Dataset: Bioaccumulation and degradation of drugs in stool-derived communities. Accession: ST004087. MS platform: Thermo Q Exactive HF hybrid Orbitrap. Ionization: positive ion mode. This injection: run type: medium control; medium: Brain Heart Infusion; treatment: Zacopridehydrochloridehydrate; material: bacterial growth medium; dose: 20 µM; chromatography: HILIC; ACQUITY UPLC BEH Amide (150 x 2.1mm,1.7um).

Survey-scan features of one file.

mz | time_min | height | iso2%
455.2866 | 0.81 | 4.2e5 | -
64.0163 | 0.81 | 3.5e5 | -
180.9898 | 0.82 | 1.8e6 | -
245.1496 | 0.82 | 1.7e6 | -
257.1649 | 0.82 | 1.4e6 | -
271.1652 | 0.82 | 1.4e6 | -
279.1333 | 0.82 | 7.3e5 | -
464.1279 | 0.82 | 5.4e5 | -
478.1432 | 0.82 | 4.8e5 | -
200.0853 | 0.82 | 4.1e5 | -
536.1054 | 0.82 | 3.8e5 | -
387.0883 | 0.82 | 3.8e5 | -
253.1173 | 0.82 | 3.6e5 | -
344.2181 | 0.82 | 2.7e6 | -
266.1653 | 0.82 | 1.5e6 | -
113.0348 | 0.82 | 1.0e6 | -
224.0117 | 0.82 | 8.5e5 | -
129.0660 | 0.82 | 8.5e5 | -
328.1768 | 0.82 | 6.7e5 | -
192.0767 | 0.82 | 6.7e5 | -
139.9633 | 0.82 | 6.1e5 | -
187.1077 | 0.82 | 6.0e5 | -
274.2741 | 0.82 | 4.4e5 | -
175.1190 | 0.82 | 3.9e5 | -
214.1069 | 0.82 | 3.8e5 | -
515.2864 | 0.82 | 3.5e5 | -
267.1327 | 0.83 | 5.1e5 | -
192.0690 | 0.84 | 1.2e6 | -
143.0816 | 0.84 | 7.2e5 | -
294.0536 | 0.84 | 5.8e5 | -
95.0607 | 0.84 | 5.3e5 | -
249.0058 | 0.84 | 3.4e5 | -
467.1434 | 0.84 | 3.3e5 | -
299.0325 | 0.84 | 1.7e6 | -
152.0706 | 0.84 | 1.2e6 | -
480.1546 | 0.84 | 9.8e5 | -
340.0591 | 0.84 | 8.7e5 | -
252.0843 | 0.84 | 5.0e5 | -
179.0791 | 0.84 | 3.9e5 | -
197.1108 | 0.85 | 2.4e6 | -
90.0553 | 0.85 | 2.4e6 | -
130.1592 | 0.85 | 7.5e5 | -
255.1704 | 0.85 | 6.0e5 | -
239.1027 | 0.85 | 4.6e5 | -
323.0801 | 0.86 | 2.0e6 | -
285.0168 | 0.86 | 1.6e6 | -
477.2435 | 0.86 | 1.6e6 | -
115.0868 | 0.86 | 1.6e6 | -
252.1496 | 0.86 | 1.5e6 | -
268.1656 | 0.86 | 1.5e6 | -
172.0968 | 0.86 | 1.4e6 | -
328.0591 | 0.86 | 1.4e6 | -
326.0432 | 0.86 | 1.3e6 | -
266.0902 | 0.86 | 1.1e6 | -
280.0375 | 0.86 | 1.0e6 | -
105.0701 | 0.86 | 8.6e5 | -
337.1396 | 0.86 | 5.8e5 | -
305.1132 | 0.86 | 5.8e5 | -
223.1805 | 0.86 | 5.6e5 | -
369.0857 | 0.86 | 5.0e5 | -
345.2216 | 0.86 | 4.7e5 | -
288.1917 | 0.86 | 4.4e5 | -
579.1433 | 0.86 | 4.3e5 | -
245.0959 | 0.86 | 1.2e6 | -
398.0217 | 0.86 | 1.1e6 | -
113.1076 | 0.86 | 7.0e5 | -
283.1087 | 0.86 | 6.3e5 | -
139.0866 | 0.86 | 5.3e5 | -
327.0082 | 0.86 | 3.5e5 | -
116.1436 | 0.87 | 1.5e6 | -
466.1408 | 0.87 | 1.0e6 | -
509.1808 | 0.87 | 9.9e5 | -
74.5233 | 0.87 | 9.5e5 | -
455.2617 | 0.87 | 8.6e5 | -
141.1023 | 0.87 | 8.1e5 | -
254.1500 | 0.87 | 7.7e5 | -
103.1314 | 0.87 | 7.6e5 | -
284.1006 | 0.87 | 6.7e5 | -
74.5247 | 0.87 | 6.5e5 | -
127.0503 | 0.87 | 5.2e5 | -
467.2866 | 0.87 | 3.2e5 | -
136.0618 | 0.88 | 4.6e6 | -
99.0556 | 0.88 | 3.4e6 | -
170.0813 | 0.88 | 1.8e6 | -
470.2614 | 0.88 | 1.5e6 | -
177.1386 | 0.88 | 1.2e6 | -
209.1285 | 0.88 | 8.7e5 | -
481.1385 | 0.88 | 8.3e5 | -
233.1033 | 0.88 | 7.0e5 | -
491.2590 | 0.88 | 6.5e5 | -
237.1345 | 0.88 | 3.6e5 | -
589.3346 | 0.88 | 3.5e5 | -
156.1747 | 0.88 | 3.4e5 | -
594.1426 | 0.88 | 3.3e5 | -
114.0552 | 0.88 | 3.2e6 | -
539.2391 | 0.88 | 7.3e5 | -
179.0451 | 0.88 | 3.6e5 | -
375.0674 | 0.89 | 3.9e5 | -
262.1302 | 0.89 | 3.7e5 | -
98.5123 | 0.90 | 2.5e6 | -
524.1804 | 0.90 | 9.4e5 | -
228.1236 | 0.90 | 7.0e5 | -
141.0659 | 0.90 | 3.8e5 | -
523.1961 | 0.90 | 3.6e5 | -
171.0765 | 0.90 | 3.3e5 | -
305.1608 | 0.90 | 3.3e5 | -
88.1125 | 0.90 | 4.6e6 | -
243.1485 | 0.90 | 3.1e6 | -
338.0798 | 0.90 | 2.8e6 | 5
274.1186 | 0.90 | 6.6e5 | -
469.2773 | 0.90 | 5.8e5 | -
154.1590 | 0.90 | 5.4e5 | -
183.0951 | 0.91 | 3.2e6 | -
539.1795 | 0.91 | 5.1e5 | -
249.1446 | 0.91 | 3.8e5 | -
261.1269 | 0.92 | 3.6e6 | -
245.0919 | 0.92 | 7.7e5 | -
216.0768 | 0.92 | 4.8e5 | -
266.0515 | 0.92 | 4.0e5 | -
282.1197 | 0.93 | 1.7e6 | -
131.0816 | 0.93 | 1.7e6 | -
210.1144 | 0.93 | 1.4e6 | -
201.9910 | 0.93 | 1.0e6 | -
215.0698 | 0.93 | 9.5e5 | -
379.1065 | 0.93 | 7.1e5 | -
193.0878 | 0.93 | 5.4e5 | -
487.2585 | 0.93 | 4.3e5 | -
209.1181 | 0.93 | 4.1e5 | -
153.0634 | 0.93 | 3.9e5 | -
160.9645 | 0.93 | 3.2e5 | -
74.0971 | 0.93 | 4.6e6 | -
238.1338 | 0.93 | 1.5e6 | -
238.1187 | 0.93 | 1.0e6 | -
383.1014 | 0.93 | 3.2e5 | -
249.1346 | 0.94 | 8.1e5 | -
342.0749 | 0.94 | 7.6e5 | -
163.0866 | 0.94 | 7.3e5 | -
199.0870 | 0.94 | 6.1e5 | -
538.1960 | 0.94 | 5.7e5 | -
337.0960 | 0.94 | 5.2e5 | -
144.0808 | 0.94 | 5.0e5 | -
204.0867 | 0.95 | 3.7e6 | -
270.0949 | 0.95 | 4.5e5 | -
313.1760 | 0.95 | 3.2e5 | -
116.0708 | 0.95 | 3.3e6 | -
197.1285 | 0.95 | 3.0e6 | -
192.0878 | 0.95 | 7.3e5 | -
483.2929 | 0.95 | 6.3e5 | -
200.1393 | 0.95 | 5.5e5 | -
175.1230 | 0.95 | 5.2e5 | -
516.1637 | 0.95 | 5.2e5 | -
485.2766 | 0.95 | 5.0e5 | -
294.1183 | 0.96 | 2.7e6 | -
226.0686 | 0.96 | 2.1e6 | -
515.1800 | 0.96 | 8.5e5 | -
168.0655 | 0.96 | 5.6e5 | -
483.2426 | 0.96 | 5.4e5 | -
162.0761 | 0.96 | 4.0e5 | -
280.0380 | 0.96 | 3.3e5 | -
204.1231 | 0.97 | 3.9e6 | -
182.0812 | 0.97 | 2.9e6 | -
209.1649 | 0.97 | 1.6e6 | -
315.0637 | 0.97 | 1.1e6 | -
258.0738 | 0.97 | 6.3e5 | -
493.1477 | 0.97 | 5.2e5 | -
164.0706 | 0.97 | 4.3e5 | -
244.1524 | 0.97 | 9.8e5 | -
129.0660 | 0.97 | 8.8e5 | -
202.1074 | 0.97 | 8.0e5 | -
373.2447 | 0.98 | 5.5e5 | -
190.1074 | 0.99 | 2.7e6 | -
154.9902 | 0.99 | 2.0e6 | -
280.1058 | 0.99 | 2.0e6 | -
265.0004 | 0.99 | 1.0e6 | -
505.2747 | 0.99 | 1.0e6 | -
151.0424 | 0.99 | 8.9e5 | -
414.0956 | 0.99 | 8.6e5 | -
133.0318 | 0.99 | 7.4e5 | -
223.1441 | 0.99 | 6.0e5 | -
306.0271 | 0.99 | 5.4e5 | -
356.2180 | 0.99 | 3.6e6 | -
300.1918 | 0.99 | 1.3e6 | -
287.2077 | 0.99 | 1.2e6 | -
205.0642 | 0.99 | 1.1e6 | -
85.0400 | 0.99 | 1.1e6 | -
249.1234 | 0.99 | 7.8e5 | -
60.5368 | 0.99 | 7.1e5 | -
107.0606 | 0.99 | 5.9e5 | -
371.0535 | 0.99 | 5.8e5 | -
455.1227 | 0.99 | 5.8e5 | -
345.0381 | 0.99 | 5.4e5 | -
60.5378 | 0.99 | 5.2e5 | -
233.0590 | 0.99 | 5.2e5 | -
273.0169 | 0.99 | 5.1e5 | -
100.0396 | 0.99 | 5.0e5 | -
470.1697 | 0.99 | 5.0e5 | -
164.0740 | 0.99 | 4.9e5 | -
268.1180 | 0.99 | 4.8e5 | -
173.0921 | 0.99 | 4.7e5 | -
253.0110 | 0.99 | 3.5e5 | -
81.0452 | 0.99 | 3.3e5 | -
337.1758 | 0.99 | 3.2e5 | -
213.9797 | 1.00 | 3.5e6 | -
231.9902 | 1.00 | 9.6e5 | -
174.0761 | 1.00 | 7.0e5 | -
299.1409 | 1.00 | 3.2e5 | -
257.1496 | 1.01 | 2.1e6 | -
224.1182 | 1.01 | 9.4e5 | -
291.9936 | 1.01 | 7.6e5 | -
223.1077 | 1.01 | 5.3e5 | -
169.0794 | 1.01 | 2.2e6 | -
357.0380 | 1.01 | 2.0e6 | -
398.0645 | 1.01 | 1.5e6 | -
269.1496 | 1.01 | 7.7e5 | -
413.1119 | 1.01 | 6.1e5 | -
256.0096 | 1.01 | 5.3e5 | -
265.1176 | 1.01 | 4.8e5 | -
144.1383 | 1.01 | 4.0e5 | -
250.9672 | 1.01 | 3.7e5 | -
161.0921 | 1.01 | 3.7e5 | -
239.1008 | 1.01 | 3.6e5 | -
347.0535 | 1.01 | 3.2e5 | -
129.1023 | 1.02 | 2.3e6 | -
200.0918 | 1.02 | 1.2e6 | -
386.0644 | 1.02 | 9.8e5 | -
144.0656 | 1.02 | 6.9e5 | -
257.0066 | 1.02 | 5.6e5 | -
378.2011 | 1.02 | 5.0e5 | -
372.0644 | 1.02 | 3.6e5 | -
265.1911 | 1.03 | 9.3e5 | -
127.0867 | 1.03 | 3.5e5 | -
198.0955 | 1.03 | 3.4e5 | -
352.1844 | 1.03 | 1.9e6 | -
277.1184 | 1.03 | 1.6e6 | -
298.1162 | 1.03 | 1.4e6 | -
345.1657 | 1.03 | 9.1e5 | -
274.1762 | 1.03 | 6.4e5 | -
433.2422 | 1.04 | 2.6e6 | -
140.0706 | 1.04 | 2.3e6 | -
146.1176 | 1.04 | 2.2e6 | -
449.2371 | 1.04 | 1.9e6 | -
184.0970 | 1.04 | 1.3e6 | -
236.1006 | 1.04 | 9.6e5 | -
456.3182 | 1.04 | 8.1e5 | -
212.1280 | 1.04 | 6.9e5 | -
299.1601 | 1.04 | 5.9e5 | -
449.2163 | 1.04 | 4.9e5 | -
368.1584 | 1.04 | 4.8e5 | -
243.1129 | 1.04 | 4.7e5 | -
390.2023 | 1.04 | 3.9e5 | -
469.3137 | 1.04 | 3.8e5 | -
142.0863 | 1.04 | 3.6e5 | -
472.3132 | 1.04 | 3.6e5 | -
139.0503 | 1.05 | 1.3e6 | -
128.1071 | 1.05 | 1.1e6 | -
289.1757 | 1.05 | 8.3e5 | -
188.0917 | 1.05 | 7.1e5 | -
465.1070 | 1.05 | 5.4e5 | -
154.0499 | 1.05 | 5.2e5 | -
205.0972 | 1.05 | 4.7e5 | -
465.2114 | 1.05 | 3.7e5 | -
197.0923 | 1.05 | 3.1e6 | -
228.0868 | 1.05 | 7.3e5 | -
217.1183 | 1.05 | 6.6e5 | -
522.1650 | 1.05 | 4.0e5 | -
245.1496 | 1.06 | 2.4e6 | -
283.1290 | 1.06 | 5.0e5 | -
450.2403 | 1.06 | 5.0e5 | -
281.0221 | 1.06 | 4.8e5 | -
183.0765 | 1.06 | 3.3e5 | -
507.1177 | 1.07 | 1.7e6 | -
440.2144 | 1.07 | 1.3e6 | -
363.0751 | 1.07 | 9.1e5 | -
473.2608 | 1.07 | 4.8e5 | -
374.2286 | 1.07 | 4.0e5 | -
355.1863 | 1.07 | 3.6e5 | -
114.0664 | 1.07 | 3.3e5 | -
322.0486 | 1.07 | 3.8e6 | 8
453.1982 | 1.07 | 2.9e6 | -
60.0449 | 1.07 | 2.8e6 | -
258.1336 | 1.07 | 6.3e5 | -
222.0795 | 1.07 | 5.3e5 | -
163.1230 | 1.08 | 3.4e6 | -
229.1332 | 1.08 | 3.3e6 | -
249.0845 | 1.08 | 1.5e6 | -
165.1023 | 1.08 | 5.7e5 | -
299.1754 | 1.08 | 3.5e5 | -
186.1237 | 1.09 | 2.0e6 | -
229.0641 | 1.09 | 8.1e5 | -
541.1053 | 1.09 | 7.1e5 | -
158.1289 | 1.09 | 5.7e5 | -
268.0728 | 1.09 | 5.6e5 | -
196.0969 | 1.09 | 3.3e5 | -
261.0904 | 1.09 | 3.2e6 | -
356.0363 | 1.09 | 7.4e5 | -
492.1177 | 1.09 | 7.2e5 | -
232.0829 | 1.10 | 6.8e5 | -
526.1056 | 1.10 | 5.9e5 | -
240.1343 | 1.10 | 5.3e5 | -
164.1264 | 1.10 | 3.7e5 | -
648.3275 | 1.10 | 3.6e5 | -
198.1238 | 1.11 | 4.0e6 | -
234.0849 | 1.11 | 3.4e6 | -
438.1984 | 1.11 | 2.3e6 | -
460.1804 | 1.11 | 8.6e5 | -
509.1336 | 1.11 | 5.1e5 | -
185.0710 | 1.11 | 3.3e5 | -
134.0602 | 1.11 | 3.2e5 | -
152.0706 | 1.11 | 1.6e6 | 11
281.1078 | 1.11 | 3.4e5 | -
167.1009 | 1.11 | 3.3e5 | -
105.0661 | 1.12 | 7.9e5 | -
212.0934 | 1.12 | 5.6e5 | -
269.0929 | 1.12 | 3.3e5 | -
324.0641 | 1.13 | 1.2e6 | -
84.0448 | 1.13 | 7.1e5 | -
248.1133 | 1.13 | 6.4e5 | -
153.0659 | 1.14 | 2.4e6 | -
176.0917 | 1.14 | 1.2e6 | -
116.1072 | 1.14 | 8.2e5 | -
181.0795 | 1.14 | 7.7e5 | -
136.0428 | 1.14 | 5.7e5 | -
72.0449 | 1.14 | 4.3e5 | -
279.0832 | 1.14 | 3.9e5 | -
158.0812 | 1.14 | 4.7e6 | -
198.0873 | 1.14 | 4.7e5 | -
198.0737 | 1.14 | 4.1e5 | -
250.0589 | 1.14 | 3.5e5 | -
216.1215 | 1.14 | 3.4e5 | -
193.0584 | 1.15 | 1.1e6 | -
404.1542 | 1.15 | 5.5e5 | -
494.1337 | 1.15 | 5.3e5 | -
283.1229 | 1.15 | 5.1e5 | -
365.0907 | 1.15 | 4.9e5 | -
117.0660 | 1.15 | 4.3e5 | -
98.0604 | 1.15 | 3.5e5 | -
248.1007 | 1.15 | 1.8e6 | -
190.0975 | 1.15 | 5.0e5 | -
267.0775 | 1.16 | 3.5e6 | -
100.0396 | 1.16 | 1.4e6 | -
253.1182 | 1.16 | 1.1e6 | -
283.0514 | 1.16 | 9.6e5 | -
251.1755 | 1.16 | 7.8e5 | -
271.1765 | 1.16 | 7.8e5 | -
445.1807 | 1.16 | 5.4e5 | -
264.0746 | 1.16 | 4.7e5 | -
371.2290 | 1.16 | 3.5e5 | -
166.0975 | 1.17 | 3.1e6 | -
247.1111 | 1.17 | 2.9e6 | -
215.1178 | 1.17 | 1.8e6 | -
260.1057 | 1.17 | 1.5e6 | -
307.0488 | 1.17 | 1.4e6 | -
312.0277 | 1.17 | 1.3e6 | -
156.1132 | 1.17 | 1.1e6 | -
138.0914 | 1.17 | 1.0e6 | -
233.1132 | 1.17 | 9.2e5 | -
423.1987 | 1.17 | 8.5e5 | -
61.2732 | 1.17 | 6.5e5 | -
61.2742 | 1.17 | 4.4e5 | -
303.1483 | 1.17 | 4.0e5 | -
227.0850 | 1.17 | 3.9e5 | -
281.1860 | 1.17 | 3.9e5 | -
289.1547 | 1.17 | 3.5e5 | -
138.1044 | 1.17 | 3.3e5 | -
129.0660 | 1.18 | 9.0e5 | -
477.1179 | 1.18 | 6.4e5 | -
250.1163 | 1.18 | 9.6e5 | -
509.2123 | 1.18 | 5.7e5 | -
314.0901 | 1.19 | 8.9e5 | -
213.0871 | 1.19 | 6.9e5 | -
487.2302 | 1.19 | 5.4e5 | -
328.9155 | 1.19 | 4.3e5 | -
323.1117 | 1.19 | 3.7e5 | -
298.1163 | 1.20 | 4.4e6 | -
293.1133 | 1.20 | 2.6e6 | -
282.1197 | 1.20 | 4.6e6 | -
138.1107 | 1.20 | 3.0e6 | -
358.1085 | 1.21 | 2.3e6 | 61
322.1316 | 1.21 | 1.0e6 | -
542.2045 | 1.21 | 3.5e5 | -
273.1922 | 1.21 | 3.5e5 | -
207.1493 | 1.21 | 3.5e5 | -
182.0925 | 1.21 | 3.4e5 | -
111.0919 | 1.22 | 4.4e6 | -
263.1239 | 1.22 | 1.5e6 | -
150.1108 | 1.22 | 8.8e5 | -
214.1338 | 1.22 | 7.0e5 | -
222.0874 | 1.22 | 6.8e5 | -
206.0561 | 1.22 | 6.6e5 | -
376.0592 | 1.22 | 5.4e5 | -
95.0607 | 1.22 | 3.7e5 | -
301.1296 | 1.23 | 4.3e6 | -
86.0605 | 1.23 | 1.8e6 | -
139.1230 | 1.23 | 1.4e6 | -
295.1112 | 1.23 | 6.9e5 | -
278.1864 | 1.23 | 5.7e5 | -
231.0799 | 1.23 | 5.4e5 | -
211.1078 | 1.24 | 1.9e6 | -
321.1923 | 1.24 | 1.4e6 | -
333.2023 | 1.24 | 3.6e5 | -
